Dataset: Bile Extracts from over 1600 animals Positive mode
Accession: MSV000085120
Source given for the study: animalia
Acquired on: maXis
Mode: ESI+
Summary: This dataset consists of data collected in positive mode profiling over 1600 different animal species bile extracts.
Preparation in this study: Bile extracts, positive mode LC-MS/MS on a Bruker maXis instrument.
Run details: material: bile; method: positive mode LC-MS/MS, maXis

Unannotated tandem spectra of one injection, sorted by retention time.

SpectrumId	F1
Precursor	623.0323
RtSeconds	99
Peak	mass	Relative intensity [%]
1	393.970	22
2	413.977	18
3	415.970	16
4	455.986	21
5	475.992	26
6	477.990	44
7	540.008	100
8	541.011	14
9	558.019	34
10	623.032	87
$$$$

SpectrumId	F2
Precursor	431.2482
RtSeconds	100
Peak	mass	Relative intensity [%]
1	155.084	29
2	173.132	46
3	175.126	15
4	185.138	16
5	185.165	100
6	201.087	96
7	201.126	32
8	213.161	18
9	215.131	23
10	229.161	18
$$$$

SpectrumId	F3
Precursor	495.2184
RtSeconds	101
Peak	mass	Relative intensity [%]
1	120.082	100
2	121.087	10
3	133.061	14
4	173.052	25
5	177.101	12
6	190.083	30
7	205.098	15
8	207.112	42
9	235.106	10
10	288.130	9
$$$$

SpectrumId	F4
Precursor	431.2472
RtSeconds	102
Peak	mass	Relative intensity [%]
1	173.126	30
2	175.118	13
3	185.163	100
4	201.086	78
5	201.120	35
6	202.092	17
7	213.158	20
8	215.139	25
9	229.115	22
10	229.150	24
$$$$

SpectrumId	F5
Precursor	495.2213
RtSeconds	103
Peak	mass	Relative intensity [%]
1	120.080	100
2	121.084	10
3	133.061	26
4	159.077	10
5	173.057	20
6	177.105	8
7	190.082	36
8	205.099	15
9	207.113	25
10	337.149	11
$$$$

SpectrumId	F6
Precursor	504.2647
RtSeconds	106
Peak	mass	Relative intensity [%]
1	157.096	15
2	183.114	14
3	185.088	18
4	185.166	23
5	199.109	11
6	201.125	29
7	217.117	100
8	218.119	11
9	229.119	19
10	286.138	18
$$$$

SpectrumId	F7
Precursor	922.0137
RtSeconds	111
Peak	mass	Relative intensity [%]
1	175.120	21
2	256.168	1
3	369.116	1
4	371.224	2
5	565.977	1
6	660.190	2
7	677.993	3
8	789.990	4
9	791.020	2
10	922.015	100
$$$$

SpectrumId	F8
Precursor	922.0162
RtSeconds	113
Peak	mass	Relative intensity [%]
1	175.119	14
2	176.123	2
3	184.069	1
4	199.184	1
5	496.209	1
6	504.265	1
7	586.288	2
8	677.980	2
9	789.969	3
10	922.013	100
$$$$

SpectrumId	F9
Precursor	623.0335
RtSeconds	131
Peak	mass	Relative intensity [%]
1	393.970	27
2	413.970	14
3	415.970	14
4	455.989	24
5	475.992	26
6	477.989	42
7	540.006	100
8	541.010	13
9	558.018	34
10	623.033	99
$$$$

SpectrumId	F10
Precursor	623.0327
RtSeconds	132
Peak	mass	Relative intensity [%]
1	331.953	15
2	393.970	24
3	413.976	17
4	415.970	15
5	455.986	21
6	475.993	23
7	477.989	41
8	540.006	100
9	558.017	32
10	623.033	94
$$$$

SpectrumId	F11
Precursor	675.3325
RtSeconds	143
Peak	mass	Relative intensity [%]
1	172.073	24
2	185.095	13
3	217.118	100
4	257.166	14
5	285.152	23
6	286.141	13
7	304.149	15
8	327.167	17
9	441.216	13
10	459.216	17
$$$$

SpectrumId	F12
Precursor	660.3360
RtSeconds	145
Peak	mass	Relative intensity [%]
1	166.054	12
2	199.109	14
3	199.179	12
4	217.117	4
5	227.177	7
6	263.105	100
7	264.108	16
8	265.105	8
9	343.090	5
10	660.339	4
$$$$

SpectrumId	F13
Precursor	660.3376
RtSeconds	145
Peak	mass	Relative intensity [%]
1	166.053	10
2	199.105	13
3	199.180	10
4	227.176	9
5	244.129	4
6	263.104	100
7	264.106	12
8	265.102	6
9	343.094	6
10	660.332	5
$$$$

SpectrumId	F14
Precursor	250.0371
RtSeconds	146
Peak	mass	Relative intensity [%]
1	192.978	12
2	193.975	6
3	210.992	11
4	227.020	5
5	228.023	5
6	229.000	100
7	230.001	13
8	230.998	6
9	247.010	99
10	248.019	14
$$$$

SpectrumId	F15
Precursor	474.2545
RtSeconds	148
Peak	mass	Relative intensity [%]
1	183.112	46
2	187.109	53
3	199.172	25
4	201.123	74
5	212.091	28
6	215.137	36
7	225.098	27
8	229.118	100
9	231.097	27
10	253.090	30
$$$$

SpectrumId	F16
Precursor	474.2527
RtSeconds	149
Peak	mass	Relative intensity [%]
1	183.112	41
2	187.107	50
3	187.144	44
4	201.096	32
5	201.122	76
6	212.094	48
7	215.134	31
8	225.098	50
9	229.120	100
10	253.091	35
$$$$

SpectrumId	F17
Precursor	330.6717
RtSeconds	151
Peak	mass	Relative intensity [%]
1	166.054	37
2	173.129	24
3	185.166	40
4	187.143	31
5	199.107	100
6	199.179	45
7	227.176	25
8	229.155	16
9	263.105	69
10	279.092	17
$$$$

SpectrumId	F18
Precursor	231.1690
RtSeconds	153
Peak	mass	Relative intensity [%]
1	116.072	100
2	157.081	48
3	172.093	49
4	173.069	51
5	185.064	51
6	185.106	72
7	192.983	50
8	194.960	51
9	218.979	53
10	228.994	79
$$$$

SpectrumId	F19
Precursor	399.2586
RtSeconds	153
Peak	mass	Relative intensity [%]
1	116.074	8
2	141.101	5
3	156.072	5
4	157.131	8
5	169.114	5
6	187.107	9
7	197.132	5
8	215.138	100
9	216.142	12
10	229.152	11
$$$$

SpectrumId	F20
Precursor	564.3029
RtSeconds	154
Peak	mass	Relative intensity [%]
1	136.076	30
2	141.100	7
3	169.096	11
4	187.104	7
5	199.105	7
6	217.116	100
7	218.120	15
8	249.158	48
9	277.157	20
10	288.155	17
$$$$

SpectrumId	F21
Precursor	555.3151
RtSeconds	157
Peak	mass	Relative intensity [%]
1	141.100	6
2	173.129	22
3	187.108	86
4	188.108	7
5	199.183	9
6	201.123	22
7	217.080	7
8	279.090	6
9	284.159	100
10	285.163	16
$$$$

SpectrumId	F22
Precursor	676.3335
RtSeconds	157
Peak	mass	Relative intensity [%]
1	199.180	16
2	227.174	12
3	279.101	100
4	280.105	12
5	285.144	4
6	359.089	6
$$$$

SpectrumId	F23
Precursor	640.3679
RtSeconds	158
Peak	mass	Relative intensity [%]
1	155.084	23
2	215.138	100
3	238.120	34
4	256.129	35
5	283.141	22
6	309.154	36
7	327.167	77
8	426.227	38
9	541.298	32
10	640.368	39
$$$$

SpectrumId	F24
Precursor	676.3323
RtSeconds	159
Peak	mass	Relative intensity [%]
1	199.179	12
2	227.175	13
3	279.100	100
4	280.104	11
5	284.193	5
6	359.088	5
7	398.237	5
$$$$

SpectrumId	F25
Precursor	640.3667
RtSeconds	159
Peak	mass	Relative intensity [%]
1	169.136	27
2	215.138	100
3	238.118	46
4	256.129	47
5	286.176	35
6	309.153	47
7	327.164	94
8	426.239	44
9	541.293	32
10	640.368	42
$$$$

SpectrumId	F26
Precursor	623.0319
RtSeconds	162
Peak	mass	Relative intensity [%]
1	331.954	12
2	393.970	23
3	413.975	16
4	455.985	18
5	475.993	20
6	477.988	35
7	540.006	100
8	541.008	13
9	558.015	35
10	623.031	85
$$$$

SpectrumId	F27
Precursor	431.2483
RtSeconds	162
Peak	mass	Relative intensity [%]
1	183.077	11
2	185.165	83
3	186.167	11
4	197.124	12
5	201.087	100
6	201.124	40
7	213.157	38
8	215.140	21
9	229.117	15
10	229.156	29
$$$$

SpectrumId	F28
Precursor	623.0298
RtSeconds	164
Peak	mass	Relative intensity [%]
1	331.953	13
2	393.970	24
3	413.975	17
4	415.970	14
5	455.988	20
6	475.994	22
7	477.990	41
8	540.005	100
9	558.018	33
10	623.032	92
$$$$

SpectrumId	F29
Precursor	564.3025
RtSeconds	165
Peak	mass	Relative intensity [%]
1	120.082	10
2	136.075	42
3	187.108	100
4	187.143	7
5	188.110	12
6	197.129	13
7	215.137	9
8	217.117	19
9	249.159	8
10	350.171	9
$$$$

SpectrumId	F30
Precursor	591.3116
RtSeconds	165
Peak	mass	Relative intensity [%]
1	101.073	33
2	120.081	78
3	181.101	18
4	203.101	100
5	209.090	31
6	233.163	97
7	261.162	42
8	276.136	23
9	313.154	42
10	389.216	16
$$$$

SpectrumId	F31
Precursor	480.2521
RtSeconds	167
Peak	mass	Relative intensity [%]
1	114.092	76
2	120.081	40
3	128.108	39
4	185.163	55
5	198.114	28
6	201.127	24
7	212.126	36
8	213.161	26
9	216.121	52
10	227.173	100
$$$$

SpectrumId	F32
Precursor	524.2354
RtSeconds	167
Peak	mass	Relative intensity [%]
1	120.081	100
2	159.077	28
3	180.102	19
4	207.112	16
5	215.136	11
6	217.092	20
7	227.172	9
8	235.106	10
9	246.109	42
10	261.121	15
$$$$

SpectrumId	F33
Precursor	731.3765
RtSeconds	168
Peak	mass	Relative intensity [%]
1	166.055	12
2	185.129	10
3	199.105	11
4	215.140	10
5	263.105	100
6	264.115	12
7	285.155	8
8	343.090	8
9	424.249	7
10	731.386	9
$$$$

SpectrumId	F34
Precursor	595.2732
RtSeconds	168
Peak	mass	Relative intensity [%]
1	120.081	19
2	173.056	9
3	187.071	8
4	189.123	15
5	207.111	100
6	208.114	16
7	235.108	24
8	244.092	14
9	292.129	10
10	320.126	14
$$$$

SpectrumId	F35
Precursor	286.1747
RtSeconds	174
Peak	mass	Relative intensity [%]
1	140.082	53
2	152.083	48
3	170.058	20
4	184.071	56
5	186.088	100
6	187.089	9
7	198.088	19
8	254.149	31
9	268.973	15
10	270.958	13
$$$$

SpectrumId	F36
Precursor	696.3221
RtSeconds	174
Peak	mass	Relative intensity [%]
1	120.081	79
2	187.106	31
3	189.090	55
4	189.122	19
5	207.112	25
6	244.099	20
7	318.147	30
8	320.121	100
9	508.218	31
10	696.319	24
$$$$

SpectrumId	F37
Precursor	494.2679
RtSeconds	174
Peak	mass	Relative intensity [%]
1	114.091	63
2	128.108	29
3	185.165	52
4	199.179	22
5	212.128	41
6	213.162	23
7	216.120	49
8	227.175	100
9	233.150	26
10	255.166	24
$$$$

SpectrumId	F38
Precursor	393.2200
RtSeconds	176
Peak	mass	Relative intensity [%]
1	110.072	10
2	120.081	20
3	128.106	100
4	129.107	12
5	164.105	12
6	212.126	17
7	227.175	12
8	230.137	29
9	273.182	25
10	309.186	10
$$$$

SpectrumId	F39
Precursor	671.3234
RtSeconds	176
Peak	mass	Relative intensity [%]
1	155.080	15
2	175.119	27
3	183.149	12
4	185.089	14
5	187.107	17
6	199.108	20
7	215.141	21
8	227.102	28
9	229.154	100
10	279.130	13
$$$$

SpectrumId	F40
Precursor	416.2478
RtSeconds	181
Peak	mass	Relative intensity [%]
1	133.061	38
2	171.111	18
3	173.058	73
4	173.095	21
5	175.118	20
6	187.109	16
7	190.080	68
8	199.179	100
9	217.118	14
10	227.173	43
$$$$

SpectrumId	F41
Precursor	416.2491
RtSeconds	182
Peak	mass	Relative intensity [%]
1	98.060	19
2	129.103	23
3	133.061	36
4	173.055	63
5	187.108	35
6	190.053	31
7	190.083	60
8	199.179	100
9	204.130	29
10	227.174	26
$$$$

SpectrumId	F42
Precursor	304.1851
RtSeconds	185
Peak	mass	Relative intensity [%]
1	114.092	14
2	118.087	30
3	159.113	100
4	160.120	12
5	187.108	16
6	205.117	49
7	268.975	65
8	269.980	15
9	270.961	22
10	285.012	32
$$$$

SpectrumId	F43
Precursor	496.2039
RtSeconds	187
Peak	mass	Relative intensity [%]
1	120.081	27
2	128.107	16
3	136.074	8
4	162.092	13
5	205.080	7
6	207.112	100
7	208.114	12
8	212.129	8
9	235.108	13
10	241.191	6
$$$$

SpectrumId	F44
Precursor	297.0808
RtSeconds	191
Peak	mass	Relative intensity [%]
1	225.042	34
2	248.986	8
3	265.021	9
4	266.999	50
5	267.998	13
6	268.996	10
7	281.052	11
8	283.028	100
9	284.027	17
10	285.022	11
$$$$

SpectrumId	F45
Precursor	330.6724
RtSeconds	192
Peak	mass	Relative intensity [%]
1	149.045	26
2	166.053	14
3	167.056	100
4	169.035	18
5	199.106	38
6	199.180	49
7	225.044	23
8	227.176	15
9	229.153	12
10	263.105	43
$$$$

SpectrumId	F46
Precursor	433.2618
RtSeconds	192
Peak	mass	Relative intensity [%]
1	130.051	22
2	173.130	100
3	185.165	85
4	186.167	20
5	187.144	22
6	199.177	21
7	201.085	79
8	201.121	43
9	213.161	26
10	215.138	23
$$$$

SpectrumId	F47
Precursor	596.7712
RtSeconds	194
Peak	mass	Relative intensity [%]
1	136.075	83
2	166.052	74
3	187.107	43
4	213.085	44
5	235.145	100
6	263.140	49
7	342.165	60
8	378.125	81
9	456.224	37
10	553.281	75
$$$$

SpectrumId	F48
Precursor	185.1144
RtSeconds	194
Peak	mass	Relative intensity [%]
1	110.071	8
2	125.006	7
3	133.014	20
4	149.041	12
5	151.027	27
6	156.076	7
7	167.058	46
8	169.036	100
9	170.037	34
10	171.029	10
$$$$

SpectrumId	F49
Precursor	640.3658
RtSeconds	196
Peak	mass	Relative intensity [%]
1	215.138	100
2	238.118	33
3	241.131	35
4	256.127	37
5	309.155	35
6	327.164	64
7	398.238	22
8	408.225	22
9	426.231	42
10	640.364	40
$$$$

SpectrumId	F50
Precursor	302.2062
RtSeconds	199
Peak	mass	Relative intensity [%]
1	116.071	100
2	129.100	62
3	156.079	19
4	157.134	40
5	183.113	22
6	199.180	20
7	229.157	27
8	268.976	92
9	270.958	20
10	285.009	43
$$$$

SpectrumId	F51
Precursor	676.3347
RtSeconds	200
Peak	mass	Relative intensity [%]
1	199.180	14
2	227.175	10
3	279.100	100
4	280.104	14
5	281.099	6
6	284.194	5
7	359.089	6
8	398.237	5
9	676.340	4
$$$$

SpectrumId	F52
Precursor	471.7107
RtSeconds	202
Peak	mass	Relative intensity [%]
1	147.076	58
2	156.074	41
3	187.110	26
4	201.125	40
5	225.097	100
6	229.116	50
7	242.149	81
8	245.111	28
9	253.094	73
10	344.147	31
$$$$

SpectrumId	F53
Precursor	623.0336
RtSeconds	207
Peak	mass	Relative intensity [%]
1	315.164	18
2	393.969	21
3	413.979	15
4	415.972	14
5	455.985	18
6	475.993	22
7	477.988	34
8	540.006	100
9	558.018	31
10	623.032	99
$$$$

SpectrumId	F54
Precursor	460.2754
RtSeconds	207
Peak	mass	Relative intensity [%]
1	143.115	36
2	171.111	86
3	173.128	100
4	187.145	41
5	197.129	35
6	201.125	69
7	203.140	32
8	212.137	28
9	240.132	46
10	258.143	64
$$$$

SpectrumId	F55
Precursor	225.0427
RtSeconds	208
Peak	mass	Relative intensity [%]
1	110.072	1
2	169.032	1
3	191.000	5
4	192.982	1
5	207.031	10
6	208.033	2
7	209.013	9
8	210.013	2
9	210.993	1
10	225.042	100
$$$$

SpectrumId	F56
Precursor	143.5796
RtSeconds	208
Peak	mass	Relative intensity [%]
1	98.102	12
2	104.012	39
3	110.061	14
4	115.028	16
5	121.994	20
6	122.019	100
7	130.084	19
8	130.100	20
9	133.013	13
$$$$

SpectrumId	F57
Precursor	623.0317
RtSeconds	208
Peak	mass	Relative intensity [%]
1	331.952	14
2	393.971	24
3	413.977	16
4	415.973	16
5	455.987	18
6	475.994	22
7	477.987	37
8	540.007	100
9	558.015	33
10	623.033	92
$$$$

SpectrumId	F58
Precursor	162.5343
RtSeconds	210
Peak	mass	Relative intensity [%]
1	110.043	16
2	110.070	100
3	116.068	29
4	122.071	25
5	143.012	15
6	144.089	16
7	153.001	13
8	154.009	13
9	156.077	40
10	159.056	18
$$$$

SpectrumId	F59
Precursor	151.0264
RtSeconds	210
Peak	mass	Relative intensity [%]
1	110.073	100
2	116.073	19
3	128.017	27
4	130.014	12
5	130.094	15
6	133.013	22
7	136.083	11
8	143.002	13
9	146.030	26
10	147.032	11
$$$$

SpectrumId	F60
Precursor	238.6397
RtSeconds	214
Peak	mass	Relative intensity [%]
1	110.072	23
2	126.054	19
3	129.102	100
4	130.083	25
5	144.065	25
6	147.113	29
7	154.049	14
8	175.121	17
9	209.095	14
10	226.120	14
$$$$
